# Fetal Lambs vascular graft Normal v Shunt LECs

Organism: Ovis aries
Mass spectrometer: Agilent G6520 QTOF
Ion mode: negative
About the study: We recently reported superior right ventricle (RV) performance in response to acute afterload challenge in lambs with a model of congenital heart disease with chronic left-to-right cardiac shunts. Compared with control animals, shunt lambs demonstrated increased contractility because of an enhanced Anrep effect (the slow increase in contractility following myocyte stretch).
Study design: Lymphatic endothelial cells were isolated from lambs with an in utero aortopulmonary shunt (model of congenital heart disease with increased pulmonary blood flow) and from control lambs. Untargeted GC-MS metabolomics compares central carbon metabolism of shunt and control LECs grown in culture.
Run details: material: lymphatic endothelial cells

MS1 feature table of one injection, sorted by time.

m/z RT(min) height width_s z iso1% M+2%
176.971 23.81 1.7e3 34 - - -
294.889 23.81 1.2e3 48 - - -
168.964 23.81 1.0e3 32 - - -
430.835 23.81 9.9e2 17 1 44 -
137.936 23.81 9.6e2 73 - - -
253.028 23.81 8.9e2 6 - - -
500.847 23.82 1.6e3 46 - - -
243.966 23.82 9.2e2 39 - - -
440.866 23.84 2.1e3 41 - - -
436.858 23.87 1.8e3 61 - - -
338.975 23.89 1.2e3 50 - - -
199.169 23.89 8.9e2 16 - - -
138.935 23.89 8.8e2 10 - - -
254.905 23.91 1.9e3 6 - - -
300.991 23.91 1.0e3 30 - - -
236.991 23.91 9.0e2 10 - - -
212.938 23.92 1.2e3 12 - - -
209.009 23.92 9.9e2 12 - - -
358.877 23.94 1.5e3 44 - - -
161.006 23.94 1.0e3 31 - - -
186.974 23.96 1.5e3 27 - - -
458.833 23.96 1.0e3 60 - - -
233.043 23.96 1.0e3 5 - - -
192.993 23.97 1.7e3 8 - - -
536.806 23.97 1.3e3 108 1 37 -
294.892 23.97 1.1e3 28 - - -
656.791 23.97 1.1e3 147 1 62 50
198.999 23.99 1.9e3 34 - - -
171.134 23.99 1.3e3 8 - - -
170.834 24.01 1.0e3 19 - - -
580.810 24.02 1.3e3 22 - - -
458.829 24.02 1.2e3 14 - - -
517.849 24.02 1.1e3 42 - - -
214.918 24.02 9.2e2 9 - - -
280.938 24.04 9.6e2 13 - - -
194.880 24.06 2.1e3 73 - - -
432.919 24.06 1.0e3 11 - - -
161.003 24.06 1.0e3 10 - - -
518.850 24.07 2.4e3 131 - - -
134.965 24.09 1.7e3 75 - - -
293.891 24.11 1.3e3 164 - - -
264.030 24.12 9.0e2 9 - - -
193.028 24.14 1.9e3 6 - - -
234.925 24.14 1.3e3 9 - - -
194.878 24.16 2.2e3 6 - - -
311.167 24.16 9.6e2 11 - - -
498.873 24.16 8.9e2 23 - - -
254.948 24.19 1.2e3 13 - - -
318.902 24.21 1.1e3 8 - - -
416.858 24.21 1.0e3 11 - - -
251.015 24.21 9.7e2 14 - - -
358.876 24.22 1.2e3 12 - - -
496.887 24.22 8.9e2 4 - - -
236.994 24.24 1.4e3 30 - - -
203.017 24.24 8.9e2 9 - - -
370.869 24.26 2.0e3 181 1 30 -
432.923 24.27 1.1e3 7 - - -
212.939 24.27 1.1e3 32 - - -
256.898 24.29 1.4e3 33 - - -
257.923 24.29 1.1e3 54 - - -
223.022 24.31 1.5e3 34 - - -
536.811 24.31 1.1e3 10 - - -
458.829 24.32 1.2e3 31 - - -
98.952 24.32 1.2e3 95 - - -
171.137 24.32 1.1e3 117 - - -
276.949 24.34 2.2e3 87 - - -
552.816 24.36 1.4e3 90 - - -
300.995 24.36 9.7e2 7 - - -
218.924 24.37 1.2e3 90 - - -
577.817 24.39 1.2e3 126 - - -
250.021 24.39 8.8e2 10 - - -
282.252 24.41 1.4e3 58 - - -
205.015 24.41 1.0e3 9 - - -
256.239 24.41 9.4e2 11 - - -
196.882 24.42 1.4e3 28 - - -
137.934 24.42 9.8e2 14 - - -
193.022 24.44 2.0e3 8 - - -
358.881 24.44 1.2e3 10 - - -
460.902 24.44 9.4e2 39 - - -
199.000 24.46 2.2e3 13 - - -
457.832 24.46 1.4e3 151 - - -
432.919 24.46 1.1e3 32 - - -
406.864 24.46 1.1e3 58 - - -
252.903 24.47 1.5e3 16 - - -
338.968 24.47 9.6e2 9 - - -
533.815 24.49 8.9e2 12 - - -
158.920 24.49 8.9e2 16 - - -
186.974 24.51 1.9e3 77 - - -
519.848 24.51 1.0e3 58 - - -
161.003 24.51 9.9e2 24 - - -
192.882 24.52 1.9e3 34 - - -
638.781 24.52 1.0e3 108 - - -
552.817 24.54 1.4e3 55 - - -
358.874 24.54 1.3e3 8 - - -
280.941 24.54 1.2e3 42 - - -
274.881 24.56 1.7e3 117 - - -
209.006 24.56 9.5e2 22 - - -
436.859 24.57 2.2e3 10 - - -
500.855 24.57 1.2e3 9 - - -
236.992 24.57 1.0e3 11 - - -
415.871 24.57 9.3e2 28 - - -
580.818 24.57 8.9e2 19 - - -
434.871 24.59 1.4e3 13 - - -
218.924 24.59 1.2e3 30 - - -
257.925 24.61 1.2e3 24 - - -
498.878 24.61 9.7e2 25 - - -
216.923 24.62 1.6e3 27 - - -
168.963 24.62 1.0e3 28 - - -
122.031 24.62 9.1e2 91 - - -
280.235 24.62 8.9e2 108 - - -
293.890 24.64 1.7e3 31 - - -
176.971 24.64 1.6e3 18 - - -
294.889 24.66 1.4e3 22 - - -
578.814 24.69 2.3e3 177 - - -
253.026 24.69 1.2e3 17 - - -
248.970 24.69 1.2e3 22 - - -
254.949 24.71 1.2e3 8 - - -
251.016 24.72 1.0e3 11 - - -
380.901 24.72 9.3e2 19 - - -
214.916 24.72 9.1e2 6 - - -
265.031 24.74 1.6e3 28 - - -
192.883 24.74 1.6e3 7 - - -
96.969 24.74 1.4e3 47 - - -
318.897 24.74 1.0e3 25 - - -
442.856 24.76 1.0e3 20 - - -
205.012 24.79 1.2e3 19 - - -
496.880 24.79 1.0e3 15 - - -
396.220 24.79 9.9e2 14 - - -
171.139 24.79 8.9e2 8 - - -
254.902 24.81 2.2e3 69 1 22 -
176.929 24.81 1.4e3 15 - - -
168.966 24.81 9.0e2 12 - - -
120.038 24.82 2.3e3 204 - - -
434.882 24.82 1.2e3 17 - - -
222.026 24.82 1.1e3 47 - - -
235.023 24.84 2.4e3 21 - - -
274.884 24.84 1.4e3 9 - - -
517.848 24.84 1.1e3 49 - - -
234.922 24.86 1.8e3 89 - - -
256.237 24.86 9.0e2 19 - - -
252.905 24.87 1.3e3 28 - - -
338.974 24.87 1.1e3 27 - - -
413.850 24.87 1.0e3 21 - - -
462.902 24.87 9.5e2 25 - - -
214.924 24.89 9.1e2 10 - - -
282.251 24.91 1.3e3 38 - - -
498.873 24.91 1.2e3 52 - - -
656.793 24.91 1.1e3 25 1 57 -
193.021 24.92 1.6e3 8 - - -
458.828 24.92 1.2e3 11 - - -
638.781 24.94 1.4e3 52 - - -
300.988 24.94 1.1e3 10 - - -
253.026 24.94 9.6e2 34 - - -
250.016 24.94 8.8e2 25 - - -
216.921 24.96 1.5e3 15 - - -
257.921 24.96 1.2e3 14 - - -
490.798 24.96 1.0e3 42 - - -
354.955 24.97 2.3e3 126 - - -
354.855 24.97 9.4e2 18 - - -
214.918 24.99 1.1e3 37 - - -
209.007 24.99 9.9e2 36 - - -
284.266 24.99 9.6e2 41 - - -
432.919 25.01 1.3e3 12 - - -
201.026 25.02 1.6e3 27 - - -
234.921 25.02 1.6e3 49 - - -
416.870 25.02 9.4e2 11 - - -
473.845 25.04 2.3e3 158 - - -
141.016 25.04 1.6e3 159 - - -
196.883 25.04 1.6e3 14 - - -
455.833 25.04 1.2e3 27 - - -
192.882 25.06 2.0e3 23 - - -
176.929 25.06 1.2e3 7 - - -
579.815 25.06 1.2e3 51 - - -
325.184 25.06 1.1e3 158 - - -
236.997 25.06 9.7e2 7 - - -
440.864 25.07 2.3e3 91 - - -
278.943 25.07 1.7e3 108 - - -
294.887 25.07 1.3e3 10 - - -
318.903 25.07 1.1e3 15 - - -
460.905 25.07 9.1e2 9 - - -
500.850 25.09 1.5e3 49 - - -
594.775 25.09 1.3e3 116 - - -
294.893 25.09 1.2e3 14 - - -
536.806 25.11 1.5e3 42 - - -
256.896 25.11 1.3e3 25 - - -
535.807 25.12 1.8e3 205 - - -
134.965 25.12 1.5e3 25 - - -
358.879 25.12 1.4e3 52 - - -
256.900 25.12 1.4e3 31 - - -
433.292 25.12 1.1e3 82 - - -
441.868 25.12 9.2e2 64 - - -
370.868 25.14 1.9e3 30 - - -
176.045 25.14 1.2e3 22 - - -
462.901 25.14 1.2e3 24 - - -
442.858 25.14 1.1e3 21 - - -
205.012 25.14 1.1e3 19 - - -
194.879 25.16 2.3e3 56 - - -
216.924 25.16 1.7e3 29 - - -
656.785 25.16 9.8e2 12 - - -
278.945 25.17 1.5e3 16 - - -
257.924 25.17 1.2e3 7 - - -
244.965 25.19 2.3e3 222 - - -
193.019 25.19 2.0e3 13 - - -
436.858 25.19 1.9e3 47 - - -
201.025 25.19 1.9e3 77 - - -
280.939 25.19 1.1e3 19 - - -
1176.232 25.19 9.6e2 253 - - -
176.969 25.21 1.4e3 8 - - -
691.975 25.21 1.4e3 120 - - -
406.862 25.21 1.0e3 22 - - -
161.004 25.21 1.0e3 42 - - -
209.004 25.21 9.9e2 25 - - -
1031.980 25.22 1.4e3 262 - - -
354.851 25.22 1.1e3 15 - - -
413.850 25.22 9.5e2 9 - - -
223.021 25.24 2.2e3 61 - - -
780.027 25.24 1.9e3 229 - - -
293.892 25.24 1.4e3 17 - - -
251.017 25.24 1.1e3 37 - - -
305.218 25.24 1.0e3 11 - - -
138.941 25.24 1.0e3 10 - - -
168.963 25.24 9.7e2 22 - - -
168.835 25.24 9.3e2 20 - - -
460.898 25.24 9.2e2 34 - - -
170.832 25.26 1.2e3 73 - - -
1062.015 25.26 9.0e2 161 - - -
434.874 25.27 1.3e3 33 - - -
96.970 25.27 1.2e3 21 - - -
430.901 25.27 9.2e2 10 - - -
176.971 25.29 1.5e3 13 - - -
192.883 25.31 2.0e3 19 - - -
318.905 25.31 1.0e3 13 - - -
458.829 25.31 9.4e2 11 - - -
430.835 25.32 1.3e3 69 - - -
300.992 25.32 1.3e3 27 - - -
218.922 25.32 1.2e3 17 - - -
177.033 25.32 1.2e3 7 - - -
256.234 25.32 1.1e3 26 - - -
173.075 25.32 9.4e2 33 - - -
176.930 25.34 1.5e3 16 - - -
294.890 25.34 1.3e3 13 - - -
457.834 25.34 1.2e3 8 - - -
236.994 25.34 9.7e2 14 - - -
168.965 25.34 9.0e2 9 - - -
250.019 25.34 8.9e2 14 - - -
254.904 25.36 1.9e3 20 - - -
432.917 25.36 1.2e3 15 - - -
233.039 25.36 1.2e3 29 - - -
1033.986 25.36 8.8e2 62 - - -
137.937 25.37 9.5e2 18 - - -
455.839 25.39 9.4e2 12 - - -
438.854 25.41 2.2e3 176 - - -
233.924 25.41 1.4e3 175 - - -
222.026 25.41 1.3e3 25 - - -
338.967 25.41 1.1e3 15 - - -
410.854 25.42 1.9e3 169 - - -
265.033 25.42 1.6e3 23 - - -
807.990 25.42 1.5e3 120 - - -
439.866 25.42 1.2e3 43 - - -
264.035 25.42 1.2e3 16 - - -
533.811 25.42 1.1e3 102 - - -
234.947 25.52 1.5e3 6 - - -
233.070 25.52 9.4e2 6 - - -
212.938 25.59 1.3e3 21 - - -
358.878 25.59 1.2e3 7 - - -
440.867 25.61 2.1e3 9 - - -
194.880 25.62 2.1e3 8 - - -
252.905 25.62 1.3e3 39 - - -
98.952 25.62 1.2e3 7 - - -
170.833 25.62 1.1e3 36 - - -
257.922 25.62 1.1e3 6 - - -
350.839 25.62 9.2e2 13 - - -
436.857 25.64 2.0e3 63 - - -
410.855 25.64 1.5e3 39 1 27 -
256.898 25.64 1.1e3 5 - - -
168.964 25.64 1.1e3 26 - - -
235.024 25.66 2.3e3 46 - - -
780.026 25.66 1.8e3 94 - - -
433.290 25.66 9.2e2 9 1 45 -
96.970 25.67 1.5e3 11 - - -
264.034 25.67 1.3e3 19 - - -
318.902 25.67 9.6e2 7 - - -
278.943 25.69 1.5e3 93 - - -
294.890 25.69 1.4e3 8 - - -
176.929 25.71 1.5e3 15 - - -
176.970 25.71 1.5e3 18 - - -
193.021 25.71 1.4e3 9 - - -
1031.005 25.71 9.3e2 7 - - -
706.994 25.72 1.7e3 166 - - -
458.830 25.72 1.5e3 26 - - -
457.832 25.72 1.3e3 12 - - -
280.939 25.72 1.2e3 17 - - -
218.925 25.72 1.0e3 8 - - -
656.795 25.72 9.9e2 5 - - -
605.995 25.74 1.9e3 18 - - -
257.927 25.74 1.0e3 5 - - -
138.937 25.74 9.8e2 14 - - -
552.818 25.76 1.4e3 68 - - -
325.184 25.76 9.9e2 46 - - -
282.251 25.77 1.4e3 27 - - -
396.215 25.77 1.1e3 14 - - -
413.855 25.77 1.1e3 21 - - -
656.789 25.77 1.0e3 55 - - -
234.923 25.79 1.7e3 9 - - -
500.856 25.79 1.5e3 15 - - -
171.139 25.79 1.2e3 10 - - -
439.871 25.79 9.3e2 14 - - -
233.924 25.81 1.6e3 17 - - -
216.923 25.81 1.5e3 57 - - -
533.811 25.82 1.2e3 27 - - -
300.989 25.82 1.1e3 23 - - -
172.829 25.82 8.9e2 32 - - -
294.889 25.84 1.6e3 21 - - -
254.947 25.84 1.1e3 18 - - -
220.921 25.84 9.1e2 6 - - -
536.807 25.86 1.6e3 73 - - -
500.848 25.86 1.5e3 30 - - -
457.827 25.86 1.4e3 9 - - -
176.973 25.86 1.3e3 19 - - -
137.936 25.86 1.3e3 20 - - -
434.875 25.86 1.2e3 10 - - -
291.197 25.86 1.1e3 19 - - -
462.899 25.86 9.8e2 28 - - -
415.874 25.87 1.3e3 22 - - -
122.032 25.87 1.0e3 40 - - -
305.220 25.87 9.4e2 26 - - -
193.022 25.91 1.8e3 8 - - -
171.136 25.91 1.2e3 22 - - -
256.897 25.91 1.2e3 10 - - -
251.016 25.91 1.1e3 25 - - -
254.901 25.92 2.3e3 27 - - -
438.858 25.92 1.6e3 8 - - -
638.782 25.92 1.0e3 31 1 51 51
406.868 25.92 8.9e2 11 - - -
293.888 25.94 1.4e3 9 - - -
440.864 25.96 2.3e3 70 - - -
196.880 25.96 1.7e3 10 - - -
176.927 25.96 1.3e3 14 - - -
218.925 25.96 1.1e3 19 - - -
396.218 25.96 9.5e2 51 - - -
1031.016 25.96 9.4e2 33 - - -
1031.980 25.97 1.2e3 49 - - -
253.027 25.97 1.2e3 12 - - -
354.852 25.97 1.1e3 26 - - -
439.866 25.97 1.0e3 8 - - -
205.012 25.99 1.0e3 5 - - -
259.921 25.99 9.7e2 61 - - -
371.870 25.99 8.8e2 22 - - -
161.005 25.99 8.8e2 38 - - -
196.890 26.01 1.4e3 30 - - -
612.783 26.01 8.9e2 50 - - -
257.922 26.02 1.2e3 19 - - -
413.843 26.02 1.1e3 6 - - -
477.839 26.02 1.0e3 72 - - -
192.883 26.04 1.8e3 28 - - -
233.923 26.04 1.5e3 21 - - -
212.937 26.04 1.1e3 5 - - -
498.873 26.04 9.3e2 59 - - -
578.814 26.07 2.4e3 67 - - -
358.878 26.07 1.4e3 43 - - -
458.834 26.07 1.1e3 7 - - -
380.905 26.07 8.8e2 9 - - -
535.807 26.09 2.0e3 73 - - -
442.860 26.09 1.1e3 56 - - -
192.884 26.11 2.0e3 11 - - -
457.831 26.11 1.4e3 63 - - -
691.974 26.11 1.4e3 50 - - -
233.928 26.11 1.3e3 6 - - -
430.835 26.11 1.2e3 38 - - -
577.817 26.12 1.2e3 67 - - -
138.939 26.12 1.2e3 32 - - -
236.996 26.12 1.0e3 17 - - -
256.236 26.12 9.8e2 27 - - -
234.923 26.14 1.7e3 31 - - -
248.970 26.14 1.6e3 8 - - -
594.775 26.14 1.4e3 65 - - -
318.895 26.14 1.2e3 46 3 57 -
533.809 26.17 1.2e3 9 - - -
265.032 26.19 1.6e3 67 - - -
176.971 26.19 1.6e3 10 - - -
434.880 26.19 1.0e3 5 - - -
866.003 26.19 8.9e2 36 - - -
214.921 26.19 8.9e2 8 - - -
254.902 26.21 2.2e3 11 - - -
500.847 26.21 1.5e3 19 - - -
433.295 26.21 1.3e3 43 - - -
519.847 26.21 9.6e2 63 - - -
638.780 26.22 9.8e2 38 - - -
458.829 26.22 9.7e2 8 - - -
192.992 26.24 1.4e3 7 - - -
443.255 26.24 9.8e2 58 - - -
605.997 26.26 2.2e3 134 - - -
196.883 26.26 1.3e3 5 - - -
222.027 26.26 1.2e3 53 - - -
233.040 26.26 1.1e3 12 - - -
212.938 26.26 1.1e3 33 - - -
205.012 26.26 1.1e3 17 - - -
517.847 26.26 1.0e3 48 - - -
413.845 26.26 1.0e3 7 - - -
579.814 26.26 1.0e3 34 - - -
